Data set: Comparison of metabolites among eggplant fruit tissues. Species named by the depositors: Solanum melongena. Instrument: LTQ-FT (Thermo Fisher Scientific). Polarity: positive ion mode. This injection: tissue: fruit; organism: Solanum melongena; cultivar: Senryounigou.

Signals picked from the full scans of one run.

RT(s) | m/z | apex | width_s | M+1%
1786 | 235.194 | 8.2e2 | 19 | -
1786 | 1103.596 | 4.9e2 | 22 | -
1788 | 405.448 | 1.1e3 | 16 | -
1788 | 1120.784 | 1.0e3 | 56 | -
1788 | 677.285 | 8.3e2 | 24 | -
1791 | 1123.734 | 1.1e3 | 43 | -
1794 | 376.019 | 1.9e3 | 30 | -
1794 | 810.896 | 1.3e3 | 38 | 50
1794 | 1102.615 | 1.2e3 | 121 | -
1794 | 811.328 | 7.5e2 | 84 | -
1794 | 811.353 | 6.8e2 | 49 | -
1799 | 666.321 | 2.4e3 | 33 | -
1799 | 796.475 | 1.4e3 | 14 | -
1799 | 610.299 | 8.9e2 | 65 | -
1799 | 551.343 | 5.4e2 | 24 | -
1802 | 682.343 | 1.4e3 | 19 | -
1802 | 559.342 | 1.1e3 | 24 | -
1802 | 810.985 | 7.4e2 | 76 | -
1805 | 665.318 | 3.0e3 | 35 | -
1805 | 376.019 | 2.1e3 | 33 | -
1805 | 696.325 | 1.6e3 | 19 | -
1805 | 626.280 | 1.5e3 | 287 | -
1805 | 609.229 | 1.4e3 | 156 | -
1805 | 714.530 | 1.1e3 | 30 | -
1805 | 1101.639 | 1.1e3 | 19 | -
1805 | 696.380 | 1.0e3 | 22 | -
1805 | 1124.552 | 9.5e2 | 19 | -
1805 | 610.270 | 9.1e2 | 41 | -
1805 | 540.592 | 6.4e2 | 19 | -
1807 | 679.302 | 2.1e3 | 19 | 45
1807 | 679.352 | 2.0e3 | 16 | -
1807 | 1103.752 | 1.1e3 | 22 | -
1807 | 715.487 | 9.3e2 | 97 | -
1810 | 610.247 | 5.8e2 | 38 | -
1813 | 798.491 | 1.9e3 | 30 | -
1813 | 810.394 | 1.6e3 | 88 | -
1815 | 378.016 | 2.3e3 | 65 | -
1815 | 1494.899 | 1.3e3 | 30 | -
1815 | 380.027 | 1.1e3 | 92 | -
1815 | 810.305 | 9.2e2 | 25 | -
1815 | 377.026 | 4.9e2 | 35 | -
1818 | 1101.824 | 1.1e3 | 33 | -
1821 | 379.039 | 3.5e3 | 149 | -
1821 | 304.647 | 4.8e2 | 16 | -
1824 | 550.314 | 2.7e3 | 14 | -
1824 | 541.282 | 1.8e3 | 33 | -
1824 | 608.775 | 1.4e3 | 33 | -
1826 | 188.016 | 1.1e3 | 106 | -
1826 | 1125.654 | 8.6e2 | 27 | -
1829 | 1119.780 | 1.8e3 | 38 | 44
1829 | 405.448 | 1.0e3 | 41 | -
1829 | 469.337 | 5.4e2 | 60 | -
1832 | 1132.742 | 3.2e3 | 242 | -
1832 | 469.362 | 8.0e2 | 70 | -
1832 | 117.589 | 8.0e2 | 35 | -
1832 | 1123.813 | 7.9e2 | 63 | 85
1832 | 235.169 | 7.0e2 | 57 | -
1832 | 405.454 | 6.6e2 | 32 | -
1835 | 1132.703 | 8.1e2 | 16 | -
1835 | 378.055 | 5.5e2 | 33 | -
1837 | 1119.640 | 1.3e3 | 79 | -
1837 | 524.383 | 9.7e2 | 21 | -
1837 | 308.001 | 9.1e2 | 21 | -
1837 | 1124.784 | 6.8e2 | 49 | -
1840 | 810.889 | 1.1e3 | 27 | -
1840 | 811.466 | 8.4e2 | 62 | -
1840 | 1103.831 | 7.7e2 | 22 | -
1842 | 376.019 | 2.1e3 | 19 | -
1842 | 1134.749 | 1.8e3 | 24 | -
1842 | 715.540 | 7.4e2 | 32 | -
1842 | 377.032 | 7.1e2 | 57 | -
1845 | 377.041 | 1.8e3 | 32 | -
1845 | 1124.597 | 7.1e2 | 16 | -
1848 | 1118.597 | 1.3e3 | 116 | 62
1848 | 610.233 | 1.1e3 | 154 | -
1848 | 551.332 | 7.8e2 | 22 | -
1848 | 540.927 | 7.6e2 | 33 | -
1848 | 1140.564 | 7.5e2 | 24 | -
1848 | 379.046 | 7.3e2 | 43 | -
1848 | 647.307 | 7.3e2 | 16 | -
1851 | 609.268 | 2.0e3 | 51 | 35
1851 | 405.203 | 8.5e2 | 70 | -
1851 | 1119.865 | 8.0e2 | 30 | -
1853 | 1494.891 | 1.4e3 | 33 | -
1853 | 1132.706 | 8.5e2 | 35 | -
1853 | 379.032 | 8.1e2 | 35 | -
1856 | 551.853 | 1.8e3 | 57 | -
1859 | 380.022 | 1.4e3 | 185 | -
1859 | 714.530 | 1.2e3 | 42 | -
1859 | 1121.733 | 1.1e3 | 92 | -
1859 | 1120.696 | 1.0e3 | 22 | -
1859 | 756.556 | 8.7e2 | 35 | -
1859 | 1101.864 | 5.2e2 | 24 | -
1864 | 376.019 | 2.3e3 | 24 | -
1864 | 610.310 | 8.3e2 | 132 | -
1867 | 376.058 | 6.9e2 | 71 | -
1867 | 189.011 | 5.6e2 | 19 | -
1870 | 378.016 | 2.2e3 | 33 | 18
1870 | 382.029 | 1.2e3 | 102 | -
1870 | 391.286 | 1.1e3 | 54 | -
1870 | 1103.753 | 1.0e3 | 56 | -
1870 | 189.015 | 1.0e3 | 19 | -
1870 | 1124.512 | 9.3e2 | 48 | -
1870 | 1119.553 | 7.7e2 | 19 | -
1872 | 236.185 | 2.0e3 | 16 | -
1872 | 715.575 | 1.4e3 | 44 | -
1872 | 611.288 | 1.2e3 | 35 | -
1872 | 714.604 | 1.2e3 | 22 | -
1872 | 379.029 | 1.0e3 | 19 | -
1872 | 1125.710 | 1.0e3 | 30 | -
1872 | 610.300 | 9.6e2 | 55 | -
1872 | 625.248 | 6.3e2 | 27 | -
1875 | 709.481 | 1.2e3 | 71 | -
1875 | 1119.604 | 7.4e2 | 22 | -
1878 | 1123.706 | 2.7e3 | 30 | -
1878 | 1133.745 | 2.4e3 | 179 | -
1878 | 811.375 | 1.5e3 | 53 | -
1878 | 715.591 | 1.0e3 | 73 | -
1878 | 685.478 | 1.0e3 | 16 | -
1878 | 188.017 | 9.0e2 | 37 | -
1878 | 357.268 | 7.7e2 | 51 | -
1878 | 266.235 | 5.6e2 | 19 | -
1881 | 376.019 | 2.1e3 | 16 | -
1881 | 1119.853 | 9.3e2 | 29 | -
1881 | 707.464 | 7.3e2 | 21 | -
1883 | 1132.786 | 1.0e3 | 68 | -
1883 | 1120.695 | 9.7e2 | 14 | -
1883 | 1141.561 | 8.2e2 | 24 | -
1886 | 541.282 | 1.8e3 | 22 | -
1886 | 715.504 | 1.2e3 | 63 | -
1886 | 610.246 | 8.9e2 | 38 | -
1886 | 1120.820 | 8.0e2 | 25 | -
1889 | 663.312 | 1.6e3 | 27 | -
1889 | 266.233 | 1.3e3 | 22 | -
1889 | 625.291 | 7.3e2 | 40 | -
1891 | 552.309 | 2.1e3 | 10 | -
1891 | 1140.747 | 9.8e2 | 56 | -
1893 | 134.538 | 3.5e3 | 11 | -
1893 | 1139.700 | 1.7e3 | 133 | -
1893 | 1123.732 | 1.6e3 | 12 | 81
1896 | 1125.682 | 2.6e3 | 20 | -
1896 | 893.350 | 2.5e3 | 15 | -
1896 | 134.538 | 1.7e3 | 18 | -
1896 | 236.179 | 9.1e2 | 30 | -
1898 | 268.575 | 3.0e3 | 13 | -
1898 | 1494.871 | 2.4e3 | 57 | -
1898 | 931.376 | 2.4e3 | 11 | -
1898 | 810.827 | 1.9e3 | 31 | -
1898 | 1123.554 | 1.1e3 | 203 | 89
1898 | 644.084 | 1.1e3 | 15 | -
1900 | 269.091 | 3.2e3 | 13 | -
1900 | 877.385 | 3.2e3 | 15 | -
1900 | 317.288 | 3.1e3 | 11 | -
1900 | 877.409 | 2.9e3 | 15 | 52
1900 | 877.303 | 2.9e3 | 13 | -
1900 | 1139.614 | 1.7e3 | 76 | -
1902 | 646.125 | 2.4e3 | 15 | -
1902 | 134.537 | 1.4e3 | 13 | -
1902 | 269.059 | 1.3e3 | 15 | -
1902 | 646.138 | 1.3e3 | 25 | -
1904 | 1140.704 | 1.4e3 | 54 | -
1907 | 646.081 | 8.7e2 | 9 | -
1909 | 1124.780 | 8.5e2 | 39 | -
1909 | 1124.518 | 7.2e2 | 12 | -
1911 | 1118.894 | 6.7e2 | 31 | -
1914 | 266.232 | 1.7e3 | 57 | -
1914 | 1120.785 | 7.8e2 | 26 | -
1914 | 378.007 | 5.1e2 | 31 | -
1916 | 1123.593 | 1.0e3 | 192 | -
1916 | 1102.474 | 7.0e2 | 23 | -
1919 | 304.641 | 1.7e3 | 35 | -
1919 | 467.277 | 1.0e3 | 35 | -
1919 | 485.271 | 1.0e3 | 19 | -
1919 | 811.328 | 6.2e2 | 19 | -
1922 | 236.184 | 2.6e3 | 18 | -
1922 | 376.019 | 2.2e3 | 28 | -
1922 | 378.016 | 2.2e3 | 19 | -
1922 | 551.854 | 1.5e3 | 34 | -
1922 | 523.359 | 1.4e3 | 35 | -
1922 | 716.522 | 8.0e2 | 37 | -
1922 | 625.249 | 7.8e2 | 129 | -
1922 | 714.452 | 6.5e2 | 30 | -
1924 | 810.897 | 1.3e3 | 13 | -
1924 | 198.185 | 1.1e3 | 18 | -
1924 | 663.271 | 1.0e3 | 35 | -
1924 | 610.309 | 6.0e2 | 29 | -
1927 | 508.341 | 1.9e3 | 45 | -
1927 | 502.314 | 1.8e3 | 31 | -
1927 | 1124.710 | 1.6e3 | 40 | 65
1927 | 405.197 | 1.2e3 | 207 | -
1927 | 377.033 | 9.0e2 | 50 | -
1927 | 610.298 | 8.7e2 | 111 | -
1927 | 663.243 | 8.4e2 | 41 | -
1927 | 680.345 | 7.3e2 | 19 | -
1930 | 541.280 | 1.9e3 | 19 | -
1930 | 663.311 | 1.7e3 | 41 | -
1930 | 680.360 | 6.9e2 | 21 | -
1930 | 1123.624 | 6.8e2 | 31 | -
1932 | 664.305 | 3.1e3 | 24 | -
1932 | 1142.657 | 1.3e3 | 8 | -
